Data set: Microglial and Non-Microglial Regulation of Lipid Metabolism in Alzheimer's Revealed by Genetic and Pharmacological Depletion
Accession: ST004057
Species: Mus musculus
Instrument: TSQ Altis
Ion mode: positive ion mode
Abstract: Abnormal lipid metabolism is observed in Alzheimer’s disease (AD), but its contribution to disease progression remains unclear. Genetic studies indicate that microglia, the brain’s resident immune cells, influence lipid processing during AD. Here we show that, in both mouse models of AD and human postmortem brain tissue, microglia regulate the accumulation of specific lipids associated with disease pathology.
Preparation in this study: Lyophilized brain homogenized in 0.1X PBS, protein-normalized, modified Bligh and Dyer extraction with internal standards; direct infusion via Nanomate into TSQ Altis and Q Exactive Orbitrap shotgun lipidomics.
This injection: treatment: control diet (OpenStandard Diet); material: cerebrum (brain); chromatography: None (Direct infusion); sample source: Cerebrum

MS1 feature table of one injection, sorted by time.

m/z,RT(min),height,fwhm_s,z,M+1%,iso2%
914.6,0.07,2.9e5,8,-,-,-
712.8,0.08,3.6e5,9,-,-,-
874.3,0.08,2.3e5,7,-,-,-
961.9,0.10,2.7e5,10,-,-,-
994.9,0.10,1.8e5,13,-,-,-
870.1,0.10,1.6e5,11,-,-,-
997.2,0.10,1.4e5,12,-,-,-
839.5,0.12,4.7e5,7,-,-,-
867.3,0.12,2.6e5,7,-,-,-
967.1,0.12,2.1e5,10,-,-,-
937.9,0.12,2.0e5,11,-,-,-
940.0,0.12,1.9e5,5,-,-,-
984.5,0.12,1.9e5,9,-,-,-
537.9,0.13,1.2e6,7,-,-,-
934.5,0.13,2.4e5,7,-,-,-
900.2,0.13,2.4e5,11,-,-,-
977.9,0.13,2.2e5,9,-,-,-
981.1,0.13,2.0e5,4,1,80,-
933.0,0.13,1.7e5,11,-,-,-
651.4,0.15,6.3e5,18,-,-,-
727.0,0.15,3.4e5,8,-,-,-
941.1,0.15,3.2e5,7,-,-,-
990.1,0.15,2.7e5,7,-,-,-
955.5,0.15,2.3e5,7,-,-,-
958.0,0.15,2.3e5,10,-,-,-
864.0,0.15,2.1e5,6,-,-,-
827.4,0.17,4.1e5,4,-,-,-
857.3,0.17,2.9e5,7,-,-,-
936.5,0.17,2.2e5,15,1,57,-
902.0,0.17,2.1e5,11,-,-,-
990.8,0.17,1.8e5,14,-,-,-
992.9,0.17,1.7e5,12,-,-,-
970.0,0.18,2.0e5,13,-,-,-
971.5,0.18,2.0e5,11,-,-,-
865.2,0.18,1.9e5,13,-,-,-
608.6,0.20,3.9e5,7,-,-,-
930.7,0.20,1.9e5,9,-,-,-
986.1,0.20,1.5e5,14,-,-,-
896.4,0.20,1.1e5,8,-,-,-
534.4,0.22,4.4e5,21,-,-,-
925.9,0.22,2.0e5,13,-,-,-
938.4,0.22,1.4e5,10,-,-,-
906.9,0.22,1.4e5,14,-,-,-
745.6,0.23,3.7e5,18,-,-,-
833.9,0.23,2.1e5,5,-,-,-
868.3,0.23,2.0e5,11,-,-,-
888.1,0.23,8.7e4,10,-,-,-
583.8,0.25,7.5e5,7,-,-,-
934.9,0.25,2.8e5,10,-,-,-
998.4,0.25,1.5e5,9,-,-,-
955.7,0.25,1.3e5,5,-,-,-
955.0,0.25,8.4e4,9,-,-,-
995.1,0.25,7.2e4,15,-,-,-
915.4,0.27,1.2e5,20,-,-,-
876.1,0.27,1.2e5,12,-,-,-
909.4,0.28,2.0e5,12,-,-,-
708.8,0.30,2.8e5,10,-,-,-
928.6,0.30,1.6e5,13,-,-,-
643.0,0.32,2.6e5,10,-,-,-
553.6,0.32,2.4e5,9,-,-,-
551.7,0.32,2.3e5,10,-,-,-
945.1,0.32,9.8e4,15,-,-,-
549.9,0.33,2.3e5,9,-,-,-
714.0,0.33,2.3e5,6,-,-,-
818.6,0.33,2.1e5,23,-,-,-
939.2,0.33,1.9e5,11,-,-,-
826.8,0.33,1.3e5,13,-,-,-
507.4,0.35,3.8e5,30,-,-,-
871.1,0.35,1.3e5,26,-,-,-
903.0,0.35,8.3e4,19,-,-,-
871.7,0.37,2.8e5,17,-,-,-
985.7,0.37,1.2e5,23,-,-,-
931.2,0.37,9.7e4,14,-,-,-
957.1,0.37,7.6e4,7,-,-,-
955.6,0.38,1.0e5,31,-,-,-
965.5,0.38,8.7e4,24,-,-,-
754.0,0.40,1.8e5,8,-,-,-
856.8,0.40,1.5e5,33,-,-,-
881.4,0.40,1.1e5,25,-,-,-
948.4,0.40,8.0e4,5,-,-,-
961.2,0.42,1.4e5,14,-,-,-
987.3,0.42,9.3e4,27,-,-,-
608.8,0.43,1.6e5,10,-,-,-
893.1,0.43,1.2e5,6,-,-,-
904.9,0.43,1.2e5,23,1,76,-
935.2,0.43,1.0e5,8,-,-,-
924.0,0.45,1.1e5,11,-,-,-
976.6,0.45,9.0e4,30,-,-,-
829.7,0.47,1.4e5,7,-,-,-
888.9,0.47,1.4e5,11,-,-,-
726.3,0.47,1.3e5,13,-,-,-
928.0,0.47,8.4e4,13,-,-,-
595.1,0.48,3.4e5,8,-,-,-
555.4,0.48,3.2e5,27,-,-,-
732.1,0.48,3.0e5,6,-,-,-
657.1,0.48,2.4e5,12,-,-,-
772.8,0.48,2.0e5,21,-,-,-
914.1,0.48,1.2e5,13,-,-,-
957.6,0.48,9.9e4,7,-,-,-
962.8,0.50,1.3e5,19,-,-,-
936.4,0.50,1.2e5,26,-,-,-
857.3,0.50,1.1e5,8,-,-,-
934.2,0.50,1.1e5,9,-,-,-
980.6,0.50,9.4e4,14,-,-,-
596.7,0.52,2.6e5,15,-,-,-
970.0,0.52,1.2e5,9,-,-,-
916.3,0.52,1.1e5,23,-,-,-
913.2,0.52,1.0e5,12,-,-,-
982.8,0.52,9.4e4,16,-,-,-
978.2,0.52,9.2e4,30,-,-,-
918.0,0.52,8.8e4,8,-,-,-
966.2,0.52,8.7e4,13,-,-,-
704.0,0.53,1.7e5,14,-,-,-
855.9,0.53,1.3e5,18,-,-,-
920.1,0.53,8.4e4,6,-,-,-
878.1,0.53,7.8e4,17,-,-,-
552.8,0.55,2.3e5,7,-,-,-
686.0,0.55,2.1e5,10,-,-,-
941.2,0.55,1.2e5,7,-,-,-
929.8,0.55,1.1e5,13,-,-,-
926.4,0.55,1.1e5,16,-,-,-
995.4,0.55,9.1e4,14,-,-,-
834.1,0.55,9.0e4,11,-,-,-
801.1,0.57,1.6e5,11,-,-,-
894.5,0.57,1.2e5,14,-,-,-
977.5,0.57,9.6e4,22,-,-,-
875.9,0.57,9.6e4,13,-,-,-
597.7,0.58,2.5e5,13,-,-,-
535.8,0.58,2.0e5,11,-,-,-
581.0,0.58,1.6e5,10,-,-,-
944.3,0.58,1.2e5,8,-,-,-
822.0,0.58,1.2e5,14,-,-,-
971.4,0.58,1.2e5,6,-,-,-
940.3,0.58,9.4e4,16,-,-,-
664.9,0.60,2.1e5,8,-,-,-
903.7,0.60,1.1e5,27,-,-,-
974.4,0.60,9.6e4,28,-,-,-
969.3,0.60,8.2e4,12,-,-,-
976.3,0.60,7.2e4,13,-,-,-
626.7,0.62,3.3e5,14,-,-,-
512.0,0.62,2.3e5,7,-,-,-
716.0,0.62,1.6e5,10,-,-,-
826.6,0.62,1.5e5,28,-,-,-
862.0,0.62,1.1e5,14,-,-,-
902.0,0.62,5.0e4,9,-,-,-
621.1,0.63,3.1e5,13,-,-,-
915.3,0.63,1.2e5,16,-,-,-
993.5,0.63,1.1e5,10,-,-,-
778.2,0.63,1.0e5,5,-,-,-
957.4,0.63,9.5e4,4,-,-,-
968.5,0.63,7.3e4,7,-,-,-
829.0,0.65,1.3e5,12,-,-,-
907.8,0.65,1.2e5,22,-,-,-
925.0,0.65,1.1e5,32,-,-,-
971.6,0.65,1.0e5,16,-,-,-
566.6,0.67,4.8e5,16,-,-,-
539.3,0.67,3.3e5,14,-,-,-
524.3,0.67,3.1e5,31,-,-,-
728.7,0.67,1.7e5,10,-,-,-
826.3,0.67,1.4e5,17,-,-,-
842.1,0.67,1.2e5,10,-,-,-
980.2,0.67,8.2e4,8,-,-,-
960.9,0.67,7.3e4,6,-,-,-
951.2,0.68,9.7e4,11,-,-,-
996.7,0.68,7.9e4,8,-,-,-
536.4,0.70,2.1e5,23,-,-,-
699.1,0.70,1.7e5,8,-,-,-
914.0,0.70,1.5e5,6,-,-,-
851.1,0.70,1.3e5,18,-,-,-
726.7,0.70,1.3e5,4,-,-,-
903.3,0.70,1.2e5,15,-,-,-
844.7,0.70,1.2e5,9,-,-,-
918.9,0.70,9.0e4,13,-,-,-
939.1,0.70,8.8e4,11,-,-,-
875.4,0.70,8.3e4,12,-,-,-
556.0,0.72,2.1e5,6,-,-,-
886.1,0.72,1.3e5,14,-,-,-
943.2,0.72,7.2e4,11,-,-,-
508.6,0.73,2.5e5,7,-,-,-
685.5,0.73,2.4e5,8,-,-,-
534.3,0.73,2.1e5,24,-,-,-
832.9,0.73,1.4e5,9,-,-,-
962.2,0.73,1.1e5,16,-,-,-
555.0,0.75,2.4e5,12,-,-,-
504.8,0.75,1.8e5,6,-,-,-
815.8,0.75,1.6e5,11,-,-,-
843.2,0.75,1.1e5,7,-,-,-
997.5,0.75,1.0e5,12,-,-,-
911.9,0.75,9.9e4,18,-,-,-
986.0,0.75,8.3e4,11,-,-,-
709.1,0.77,1.9e5,15,-,-,-
779.9,0.77,1.7e5,7,-,-,-
869.6,0.77,1.5e5,13,-,-,-
850.2,0.77,1.0e5,7,-,-,-
889.0,0.77,9.8e4,15,-,-,-
609.6,0.78,1.4e5,7,-,-,-
944.0,0.78,1.3e5,4,-,-,-
935.0,0.78,1.2e5,14,-,-,-
926.1,0.78,9.2e4,11,-,-,-
684.9,0.80,1.8e5,15,-,-,-
